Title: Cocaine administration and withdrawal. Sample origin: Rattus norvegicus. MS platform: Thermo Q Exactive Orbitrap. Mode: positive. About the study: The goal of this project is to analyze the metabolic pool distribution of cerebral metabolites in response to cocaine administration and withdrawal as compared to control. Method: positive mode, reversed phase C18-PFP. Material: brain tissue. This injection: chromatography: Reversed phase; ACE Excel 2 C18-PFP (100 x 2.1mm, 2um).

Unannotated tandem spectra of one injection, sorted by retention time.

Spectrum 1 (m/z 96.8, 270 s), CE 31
M/Z | rel. int.
55.1 | 967
67.1 | 45
69.2 | 786
79.1 | 1000

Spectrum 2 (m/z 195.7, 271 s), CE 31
M/Z | rel. int.
89.0 | 74
105.0 | 87
133.0 | 118
134.1 | 83
135.2 | 120
136.2 | 83
137.2 | 115
139.1 | 70
149.0 | 131
150.1 | 83
151.1 | 1000
152.1 | 101
153.0 | 103
154.1 | 229
163.1 | 643
164.1 | 960
166.1 | 64
167.1 | 304
168.1 | 94
177.1 | 421
178.1 | 367
179.0 | 108

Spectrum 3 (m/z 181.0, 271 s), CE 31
M/Z | rel. int.
133.2 | 611
134.1 | 1000
135.1 | 241
149.0 | 214
162.0 | 45
163.1 | 84

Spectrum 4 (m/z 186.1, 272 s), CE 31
M/Z | rel. int.
110.1 | 806
111.1 | 99
123.2 | 200
125.1 | 76
126.1 | 97
129.2 | 43
138.1 | 54
139.1 | 148
140.1 | 120
141.1 | 64
143.0 | 69
149.1 | 79
151.1 | 111
153.1 | 189
154.1 | 123
156.5 | 47
157.1 | 185
158.2 | 98
167.1 | 1000
168.2 | 533
169.1 | 810
170.1 | 87

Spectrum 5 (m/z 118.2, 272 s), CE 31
M/Z | rel. int.
72.2 | 1000

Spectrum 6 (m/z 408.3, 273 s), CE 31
M/Z | rel. int.
173.1 | 280
253.2 | 80
271.2 | 45
288.2 | 164
289.2 | 61
306.2 | 410
307.2 | 69
316.2 | 164
334.2 | 87
345.3 | 80
362.3 | 1000
363.3 | 226

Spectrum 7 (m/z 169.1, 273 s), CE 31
M/Z | rel. int.
107.2 | 41
109.1 | 51
123.2 | 116
136.9 | 554
141.1 | 217
150.1 | 796
151.1 | 1000

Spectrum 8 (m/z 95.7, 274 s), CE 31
M/Z | rel. int.
63.3 | 116
67.1 | 1000
68.0 | 191
71.0 | 73
78.1 | 63
89.1 | 64

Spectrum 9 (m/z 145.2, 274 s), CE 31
M/Z | rel. int.
85.1 | 1000
86.2 | 78
98.1 | 48
99.1 | 123
101.0 | 102
103.2 | 42
126.2 | 50
127.1 | 854

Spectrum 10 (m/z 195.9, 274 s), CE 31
M/Z | rel. int.
149.2 | 53
150.3 | 59
151.1 | 281
154.2 | 55
163.2 | 310
164.0 | 1000
167.0 | 56
177.1 | 149
178.1 | 152
179.1 | 50

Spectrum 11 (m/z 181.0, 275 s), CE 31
M/Z | rel. int.
133.2 | 619
134.2 | 1000
135.1 | 207
149.0 | 416
162.1 | 61
163.1 | 124

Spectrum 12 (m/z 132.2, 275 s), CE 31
M/Z | rel. int.
86.1 | 1000

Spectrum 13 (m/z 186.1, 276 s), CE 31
M/Z | rel. int.
110.2 | 753
111.1 | 99
123.2 | 201
126.1 | 100
127.1 | 51
138.2 | 58
139.1 | 177
140.1 | 118
141.1 | 68
143.1 | 76
149.1 | 141
151.2 | 113
153.2 | 169
154.1 | 129
157.2 | 182
158.2 | 72
159.1 | 47
166.5 | 66
167.1 | 1000
168.3 | 537
169.1 | 897
170.1 | 72

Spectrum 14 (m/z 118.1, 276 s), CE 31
M/Z | rel. int.
72.1 | 1000

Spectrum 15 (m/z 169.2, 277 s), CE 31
M/Z | rel. int.
107.2 | 47
109.1 | 48
123.2 | 131
137.0 | 854
141.1 | 239
150.1 | 592
151.1 | 1000
152.2 | 47

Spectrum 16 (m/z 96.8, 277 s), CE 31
M/Z | rel. int.
55.2 | 905
67.1 | 58
69.1 | 1000
79.2 | 926

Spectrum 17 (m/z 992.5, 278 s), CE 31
M/Z | rel. int.
598.6 | 156
617.1 | 172
712.9 | 165
722.5 | 163
740.5 | 147
751.6 | 337
819.4 | 135
821.8 | 132
875.8 | 158
878.5 | 179
885.6 | 134
943.6 | 287
948.6 | 159
950.6 | 141
953.9 | 156
955.6 | 131
962.3 | 214
965.5 | 209
973.6 | 1000
974.9 | 677
975.9 | 290
983.3 | 185

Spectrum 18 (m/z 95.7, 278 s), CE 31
M/Z | rel. int.
67.1 | 1000
68.2 | 421
77.9 | 98

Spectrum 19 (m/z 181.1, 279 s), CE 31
M/Z | rel. int.
132.3 | 51
133.1 | 607
134.1 | 1000
135.1 | 236
149.0 | 200
162.1 | 45
163.1 | 94

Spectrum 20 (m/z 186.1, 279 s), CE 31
M/Z | rel. int.
110.1 | 793
111.2 | 84
123.2 | 187
125.1 | 61
126.2 | 160
139.1 | 192
140.1 | 125
141.0 | 105
142.0 | 50
143.1 | 85
149.1 | 124
151.0 | 144
153.1 | 97
154.0 | 115
155.1 | 53
157.1 | 183
158.1 | 90
159.2 | 79
167.1 | 896
168.2 | 516
169.0 | 1000
170.0 | 83

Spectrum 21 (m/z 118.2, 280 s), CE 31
M/Z | rel. int.
72.1 | 1000

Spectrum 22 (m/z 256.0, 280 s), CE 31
M/Z | rel. int.
239.1 | 1000

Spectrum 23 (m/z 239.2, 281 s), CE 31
M/Z | rel. int.
133.2 | 220
147.1 | 1000
148.2 | 90
175.2 | 944
176.2 | 107
188.1 | 56
221.1 | 200

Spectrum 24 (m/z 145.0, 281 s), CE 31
M/Z | rel. int.
85.1 | 990
86.1 | 68
98.2 | 99
99.1 | 144
101.0 | 145
103.1 | 49
116.1 | 43
126.0 | 61
127.1 | 1000

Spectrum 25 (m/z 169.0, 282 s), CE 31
M/Z | rel. int.
109.2 | 42
123.1 | 108
136.1 | 101
137.0 | 1000
141.1 | 236
150.1 | 815
151.1 | 880

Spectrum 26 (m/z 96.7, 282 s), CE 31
M/Z | rel. int.
55.2 | 825
67.1 | 41
69.1 | 1000
79.2 | 1000

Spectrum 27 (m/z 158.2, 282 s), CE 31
M/Z | rel. int.
102.1 | 1000
103.2 | 48
116.2 | 59

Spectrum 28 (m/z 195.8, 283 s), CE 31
M/Z | rel. int.
135.2 | 43
137.2 | 48
149.2 | 75
150.3 | 51
151.0 | 301
152.1 | 43
154.2 | 82
163.2 | 312
164.0 | 1000
167.0 | 79
168.1 | 48
177.0 | 183
178.1 | 161
179.0 | 50

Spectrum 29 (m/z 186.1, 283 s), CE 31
M/Z | rel. int.
110.1 | 647
111.1 | 120
123.3 | 114
125.2 | 56
126.2 | 136
138.4 | 52
139.2 | 143
140.2 | 104
141.1 | 82
143.1 | 57
149.1 | 212
150.3 | 53
151.2 | 80
153.1 | 174
154.0 | 115
157.1 | 224
158.1 | 67
159.2 | 92
167.1 | 1000
168.2 | 392
169.0 | 671
170.1 | 56

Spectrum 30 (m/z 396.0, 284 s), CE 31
M/Z | rel. int.
153.1 | 1000
154.1 | 158
166.1 | 140
212.1 | 486
261.1 | 139
264.9 | 558
273.2 | 135
336.3 | 109
337.1 | 94
339.1 | 109
349.0 | 191
350.2 | 512
351.2 | 278
352.4 | 92
353.2 | 123
363.2 | 199
365.0 | 116
367.3 | 125
368.3 | 88
377.2 | 164
378.2 | 247
379.3 | 110

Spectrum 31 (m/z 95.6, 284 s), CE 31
M/Z | rel. int.
63.0 | 231
67.1 | 1000
68.3 | 184
95.3 | 217

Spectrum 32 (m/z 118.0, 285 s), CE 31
M/Z | rel. int.
72.1 | 1000

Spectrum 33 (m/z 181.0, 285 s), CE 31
M/Z | rel. int.
133.1 | 625
134.1 | 1000
135.1 | 218
149.0 | 222
162.0 | 53
163.1 | 76

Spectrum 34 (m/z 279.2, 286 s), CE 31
M/Z | rel. int.
201.1 | 1000
202.1 | 106
279.1 | 88

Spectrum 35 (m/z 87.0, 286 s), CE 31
M/Z | rel. int.
55.2 | 55
69.1 | 1000

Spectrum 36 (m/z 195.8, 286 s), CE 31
M/Z | rel. int.
89.1 | 74
133.2 | 53
135.2 | 112
137.1 | 83
138.2 | 45
139.1 | 54
149.1 | 115
150.4 | 113
151.1 | 606
152.2 | 53
153.1 | 70
154.2 | 140
163.1 | 581
164.0 | 1000
165.1 | 66
167.0 | 158
168.2 | 68
177.1 | 409
178.1 | 309
179.1 | 114

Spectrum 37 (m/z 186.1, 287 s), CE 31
M/Z | rel. int.
110.2 | 638
111.1 | 89
123.2 | 102
125.1 | 66
126.1 | 124
139.1 | 160
140.1 | 73
141.2 | 74
143.1 | 75
149.2 | 109
151.1 | 57
153.0 | 160
154.1 | 63
155.1 | 56
157.1 | 125
158.1 | 67
159.1 | 49
167.1 | 1000
168.2 | 312
169.1 | 387
170.1 | 45

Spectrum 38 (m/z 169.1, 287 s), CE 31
M/Z | rel. int.
123.1 | 82
136.9 | 1000
141.1 | 181
150.1 | 577
151.1 | 619

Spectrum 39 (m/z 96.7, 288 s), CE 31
M/Z | rel. int.
55.2 | 911
67.2 | 161
69.2 | 1000
79.1 | 990

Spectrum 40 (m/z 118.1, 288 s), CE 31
M/Z | rel. int.
72.1 | 1000

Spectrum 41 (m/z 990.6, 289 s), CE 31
M/Z | rel. int.
733.7 | 240
747.3 | 397
783.0 | 282
819.1 | 291
876.9 | 455
892.5 | 283
923.7 | 367
924.9 | 1000
927.3 | 277
929.0 | 239
931.3 | 556
932.5 | 219
954.7 | 717
955.6 | 319
960.8 | 380
967.2 | 264
968.9 | 654
971.3 | 725
972.6 | 412
973.9 | 304
977.3 | 226
980.4 | 444

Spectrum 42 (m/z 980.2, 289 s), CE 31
M/Z | rel. int.
681.4 | 131
828.6 | 146
830.3 | 139
832.7 | 131
847.9 | 119
863.9 | 193
878.5 | 397
884.4 | 1000
898.6 | 137
921.0 | 117
921.6 | 283
933.5 | 200
935.6 | 122
936.4 | 278
949.8 | 245
957.5 | 180
960.6 | 238
961.5 | 388
962.1 | 199
963.2 | 369
966.1 | 292
969.0 | 169

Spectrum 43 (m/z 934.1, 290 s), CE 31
M/Z | rel. int.
485.9 | 243
564.7 | 522
644.3 | 307
704.3 | 338
761.6 | 291
778.2 | 304
832.4 | 369
845.6 | 254
859.0 | 881
860.1 | 414
870.5 | 276
878.5 | 745
879.4 | 749
891.4 | 289
903.2 | 338
910.5 | 323
914.3 | 1000
915.4 | 781
916.3 | 381
916.9 | 312
917.6 | 632
921.4 | 510

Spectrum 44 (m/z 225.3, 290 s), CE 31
M/Z | rel. int.
100.2 | 1000
101.2 | 48
143.1 | 60

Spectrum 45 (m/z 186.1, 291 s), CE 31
M/Z | rel. int.
57.2 | 179
71.1 | 257
85.1 | 112
110.1 | 727
111.1 | 126
123.2 | 183
125.2 | 82
126.2 | 112
139.1 | 181
140.1 | 151
143.1 | 111
149.1 | 205
151.2 | 112
153.1 | 217
154.0 | 118
155.2 | 93
157.2 | 178
158.2 | 91
159.1 | 70
167.1 | 1000
168.3 | 563
169.0 | 615

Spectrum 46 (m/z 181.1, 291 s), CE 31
M/Z | rel. int.
133.1 | 633
134.1 | 1000
135.1 | 227
149.0 | 156
162.0 | 52
163.1 | 88

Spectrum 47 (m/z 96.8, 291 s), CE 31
M/Z | rel. int.
55.3 | 717
67.0 | 70
68.2 | 43
69.2 | 1000
79.2 | 945

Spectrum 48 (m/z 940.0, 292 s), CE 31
M/Z | rel. int.
645.8 | 99
658.4 | 93
697.1 | 115
721.4 | 111
729.6 | 103
770.2 | 101
797.6 | 98
804.9 | 184
809.5 | 94
812.1 | 121
823.5 | 245
830.4 | 353
832.3 | 199
847.1 | 471
859.9 | 189
895.8 | 229
903.5 | 1000
907.0 | 200
920.3 | 215
922.7 | 214
923.8 | 157
930.7 | 101

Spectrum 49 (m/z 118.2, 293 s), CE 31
M/Z | rel. int.
72.2 | 1000

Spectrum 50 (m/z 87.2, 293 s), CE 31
M/Z | rel. int.
55.1 | 75
69.1 | 1000

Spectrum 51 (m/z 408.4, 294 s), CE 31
M/Z | rel. int.
189.1 | 197
263.2 | 104
265.1 | 146
281.1 | 562
282.2 | 93
283.2 | 364
334.3 | 81
335.4 | 111
362.4 | 98
363.2 | 78
365.2 | 78
375.2 | 1000
376.3 | 269
377.2 | 305
381.2 | 68
389.2 | 271
390.2 | 182
391.2 | 289
393.3 | 150
394.1 | 76
395.1 | 90
408.4 | 78

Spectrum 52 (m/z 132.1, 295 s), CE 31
M/Z | rel. int.
86.1 | 1000

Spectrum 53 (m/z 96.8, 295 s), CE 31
M/Z | rel. int.
55.2 | 666
67.2 | 52
69.2 | 1000
79.2 | 746

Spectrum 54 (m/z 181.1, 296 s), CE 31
M/Z | rel. int.
133.1 | 602
134.2 | 1000
135.1 | 213
149.1 | 80
162.0 | 54
163.1 | 75

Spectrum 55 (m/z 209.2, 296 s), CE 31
M/Z | rel. int.
194.2 | 1000
195.2 | 124
209.2 | 667

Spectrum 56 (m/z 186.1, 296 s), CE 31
M/Z | rel. int.
110.1 | 596
111.1 | 69
123.1 | 132
125.1 | 65
126.2 | 93
135.1 | 58
138.3 | 44
139.2 | 146
140.1 | 113
141.1 | 49
143.1 | 122
149.2 | 95
151.1 | 68
153.1 | 282
154.1 | 97
155.2 | 49
157.1 | 175
158.1 | 81
159.2 | 52
167.1 | 1000
168.2 | 504
169.1 | 481

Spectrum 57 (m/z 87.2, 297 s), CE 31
M/Z | rel. int.
55.2 | 199
57.1 | 46
69.1 | 1000

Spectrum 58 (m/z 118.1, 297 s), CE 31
M/Z | rel. int.
72.1 | 1000

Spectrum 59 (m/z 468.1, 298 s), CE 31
M/Z | rel. int.
323.4 | 122
383.4 | 171
391.3 | 133
392.4 | 159
393.2 | 478
394.3 | 299
397.3 | 152
407.5 | 138
411.0 | 137
421.1 | 273
423.1 | 203
424.6 | 219
425.5 | 128
431.2 | 162
435.1 | 842
435.9 | 179
436.9 | 157
438.8 | 145
439.4 | 264
449.2 | 1000
450.3 | 471
458.8 | 740

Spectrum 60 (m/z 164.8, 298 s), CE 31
M/Z | rel. int.
132.0 | 194
133.0 | 1000
134.0 | 63
